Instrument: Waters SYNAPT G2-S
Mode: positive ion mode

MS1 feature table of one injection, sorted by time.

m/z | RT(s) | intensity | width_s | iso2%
302.148 | 222 | 7.9e2 | 12 | -
158.470 | 222 | 5.6e2 | 11 | -
132.080 | 222 | 5.6e2 | 8 | -
181.104 | 222 | 5.1e2 | 19 | -
256.103 | 223 | 2.2e3 | 17 | -
140.107 | 223 | 1.3e3 | 20 | -
285.122 | 223 | 9.9e2 | 11 | -
112.112 | 223 | 9.6e2 | 24 | -
151.039 | 224 | 1.2e3 | 7 | -
275.090 | 224 | 7.3e2 | 13 | -
158.409 | 224 | 6.4e2 | 14 | -
165.090 | 224 | 4.9e2 | 11 | -
138.102 | 224 | 4.7e2 | 10 | -
197.117 | 225 | 9.2e2 | 8 | -
154.123 | 225 | 6.9e2 | 6 | -
611.176 | 225 | 5.6e2 | 9 | -
322.938 | 225 | 5.1e2 | 11 | -
237.148 | 226 | 2.1e3 | 7 | -
162.055 | 226 | 2.0e3 | 8 | -
135.080 | 226 | 1.5e3 | 6 | -
285.144 | 226 | 1.4e3 | 7 | -
191.045 | 226 | 1.2e3 | 14 | -
217.096 | 226 | 1.1e3 | 7 | -
251.138 | 226 | 1.0e3 | 6 | -
155.045 | 226 | 7.0e2 | 12 | -
158.081 | 228 | 1.2e3 | 12 | -
175.148 | 228 | 8.8e2 | 8 | -
423.160 | 228 | 7.9e2 | 10 | -
287.090 | 228 | 7.5e2 | 8 | -
343.152 | 228 | 6.1e2 | 11 | -
341.181 | 228 | 5.3e2 | 8 | -
153.054 | 228 | 5.0e2 | 15 | -
513.064 | 228 | 4.7e2 | 12 | -
209.055 | 229 | 1.9e3 | 15 | -
167.070 | 229 | 1.1e3 | 18 | -
379.135 | 229 | 9.9e2 | 13 | -
154.061 | 229 | 9.3e2 | 9 | -
455.167 | 229 | 4.7e2 | 7 | -
267.058 | 230 | 1.1e3 | 18 | -
335.109 | 230 | 1.0e3 | 8 | -
149.059 | 230 | 1.0e3 | 39 | -
319.135 | 230 | 8.1e2 | 10 | -
114.091 | 230 | 6.6e2 | 9 | -
760.210 | 230 | 6.5e2 | 9 | -
123.044 | 230 | 5.9e2 | 15 | -
163.040 | 230 | 5.7e2 | 8 | -
363.160 | 230 | 5.3e2 | 9 | -
125.034 | 230 | 5.3e2 | 14 | -
297.145 | 230 | 5.0e2 | 8 | -
227.091 | 231 | 6.0e2 | 8 | -
177.163 | 232 | 1.6e3 | 6 | -
103.054 | 232 | 1.3e3 | 6 | -
179.070 | 232 | 7.8e2 | 8 | -
411.196 | 232 | 5.8e2 | 6 | -
179.045 | 232 | 5.5e2 | 19 | -
144.325 | 232 | 5.1e2 | 4 | -
137.060 | 233 | 1.1e3 | 12 | -
507.111 | 233 | 1.0e3 | 9 | -
327.066 | 233 | 9.6e2 | 19 | -
147.044 | 233 | 8.2e2 | 13 | -
399.125 | 233 | 6.7e2 | 10 | -
427.169 | 233 | 4.7e2 | 5 | -
331.083 | 233 | 4.7e2 | 6 | -
188.034 | 234 | 2.4e3 | 8 | -
178.050 | 234 | 1.9e3 | 8 | -
132.044 | 234 | 8.9e2 | 9 | -
463.991 | 234 | 8.1e2 | 9 | -
310.164 | 234 | 5.8e2 | 7 | -
160.039 | 235 | 2.5e3 | 8 | -
415.098 | 235 | 5.1e2 | 7 | -
299.054 | 236 | 1.7e3 | 7 | 26
201.065 | 236 | 1.2e3 | 9 | -
323.193 | 236 | 1.1e3 | 6 | -
158.060 | 236 | 8.9e2 | 8 | -
179.117 | 236 | 5.5e2 | 15 | -
130.065 | 237 | 2.3e3 | 6 | -
203.081 | 237 | 2.3e3 | 6 | -
146.060 | 237 | 2.3e3 | 11 | -
263.102 | 237 | 1.9e3 | 7 | -
221.091 | 237 | 1.5e3 | 6 | -
118.065 | 237 | 1.4e3 | 26 | -
175.087 | 237 | 1.4e3 | 7 | -
458.471 | 237 | 9.4e2 | 14 | -
144.366 | 237 | 8.3e2 | 6 | -
242.071 | 237 | 7.9e2 | 5 | -
758.224 | 237 | 5.1e2 | 5 | -
245.091 | 238 | 1.7e3 | 7 | -
170.059 | 238 | 5.7e2 | 12 | -
294.057 | 238 | 5.2e2 | 8 | -
144.435 | 238 | 5.1e2 | 7 | -
145.029 | 238 | 5.0e2 | 6 | -
445.074 | 238 | 4.9e2 | 8 | -
226.092 | 239 | 1.3e3 | 14 | -
382.149 | 239 | 1.2e3 | 8 | -
144.383 | 239 | 7.5e2 | 17 | -
244.079 | 239 | 6.6e2 | 13 | -
144.426 | 239 | 6.0e2 | 12 | -
144.284 | 239 | 4.7e2 | 16 | -
309.178 | 240 | 1.8e3 | 13 | -
271.060 | 240 | 6.8e2 | 5 | -
447.090 | 240 | 6.7e2 | 5 | -
206.117 | 240 | 6.4e2 | 8 | -
144.135 | 240 | 4.8e2 | 13 | -
123.117 | 240 | 4.8e2 | 11 | -
242.068 | 241 | 7.2e2 | 13 | -
186.076 | 241 | 5.9e2 | 17 | -
452.153 | 242 | 1.8e3 | 14 | -
283.163 | 242 | 1.2e3 | 8 | -
144.373 | 242 | 9.6e2 | 9 | -
297.144 | 242 | 7.1e2 | 10 | -
399.107 | 242 | 6.9e2 | 10 | -
346.222 | 242 | 6.4e2 | 10 | -
144.349 | 242 | 6.1e2 | 15 | -
144.431 | 242 | 5.0e2 | 9 | -
128.107 | 242 | 4.8e2 | 9 | -
259.097 | 244 | 1.4e3 | 8 | -
332.133 | 244 | 1.3e3 | 10 | -
267.137 | 244 | 1.3e3 | 8 | -
156.042 | 244 | 9.5e2 | 9 | -
215.048 | 244 | 7.1e2 | 7 | -
162.022 | 244 | 4.8e2 | 18 | -
134.060 | 245 | 1.2e3 | 12 | -
184.056 | 245 | 9.0e2 | 17 | -
144.337 | 245 | 7.6e2 | 13 | -
199.075 | 245 | 7.5e2 | 9 | -
200.076 | 245 | 6.6e2 | 7 | -
144.416 | 245 | 6.4e2 | 14 | -
144.228 | 245 | 5.9e2 | 9 | -
184.108 | 245 | 5.7e2 | 11 | -
545.112 | 245 | 4.7e2 | 7 | -
238.093 | 246 | 2.1e3 | 8 | -
102.055 | 246 | 1.4e3 | 22 | -
220.082 | 246 | 1.1e3 | 8 | -
256.048 | 246 | 9.9e2 | 9 | -
135.030 | 246 | 7.8e2 | 6 | -
154.086 | 246 | 6.8e2 | 16 | -
144.412 | 246 | 6.5e2 | 7 | -
227.070 | 246 | 6.4e2 | 13 | -
144.345 | 246 | 6.4e2 | 15 | -
198.076 | 246 | 5.5e2 | 10 | -
184.106 | 246 | 5.4e2 | 10 | -
219.101 | 246 | 5.4e2 | 8 | -
158.129 | 246 | 4.7e2 | 8 | -
144.394 | 247 | 1.0e3 | 12 | -
132.065 | 247 | 7.3e2 | 12 | -
144.421 | 247 | 6.0e2 | 13 | -
380.133 | 248 | 9.9e2 | 7 | -
275.092 | 248 | 6.4e2 | 6 | -
168.088 | 248 | 4.7e2 | 19 | -
277.084 | 248 | 4.6e2 | 10 | -
279.134 | 249 | 2.4e3 | 12 | -
123.044 | 249 | 7.8e2 | 23 | -
128.070 | 249 | 6.7e2 | 18 | -
195.005 | 249 | 6.6e2 | 7 | -
179.070 | 249 | 6.3e2 | 7 | -
242.011 | 249 | 5.8e2 | 7 | -
239.098 | 249 | 5.2e2 | 7 | -
241.086 | 250 | 2.0e3 | 8 | -
527.047 | 250 | 1.7e3 | 7 | -
137.060 | 250 | 1.3e3 | 9 | -
136.039 | 250 | 1.0e3 | 10 | -
254.150 | 250 | 8.1e2 | 8 | -
417.117 | 250 | 8.0e2 | 8 | -
202.053 | 250 | 7.9e2 | 9 | -
263.071 | 250 | 7.1e2 | 8 | -
210.112 | 250 | 7.0e2 | 7 | -
168.065 | 250 | 6.7e2 | 8 | -
184.060 | 250 | 6.0e2 | 8 | -
169.061 | 250 | 5.6e2 | 9 | -
194.067 | 250 | 5.4e2 | 9 | -
136.075 | 250 | 5.1e2 | 11 | -
351.017 | 250 | 5.1e2 | 8 | -
378.083 | 251 | 1.2e3 | 9 | -
149.096 | 251 | 9.2e2 | 10 | -
209.117 | 251 | 7.9e2 | 11 | -
207.138 | 251 | 7.8e2 | 8 | -
285.101 | 251 | 7.0e2 | 7 | -
242.100 | 251 | 6.7e2 | 8 | -
156.102 | 251 | 6.7e2 | 15 | -
130.086 | 251 | 6.5e2 | 8 | -
191.143 | 251 | 6.5e2 | 10 | -
376.090 | 251 | 6.4e2 | 6 | -
261.145 | 251 | 6.3e2 | 7 | -
124.076 | 251 | 5.9e2 | 9 | -
286.139 | 251 | 5.7e2 | 9 | -
159.117 | 251 | 5.5e2 | 10 | -
463.085 | 251 | 5.3e2 | 7 | -
142.087 | 251 | 5.1e2 | 7 | -
203.107 | 251 | 5.0e2 | 10 | -
158.081 | 251 | 5.0e2 | 9 | -
121.101 | 251 | 4.9e2 | 11 | -
165.091 | 251 | 4.8e2 | 10 | -
221.092 | 251 | 4.8e2 | 6 | -
291.137 | 251 | 4.8e2 | 7 | -
165.055 | 252 | 2.0e3 | 8 | -
172.096 | 252 | 1.2e3 | 9 | -
148.097 | 252 | 1.0e3 | 7 | -
136.062 | 252 | 9.9e2 | 8 | -
133.101 | 252 | 9.5e2 | 9 | -
269.149 | 252 | 8.0e2 | 9 | -
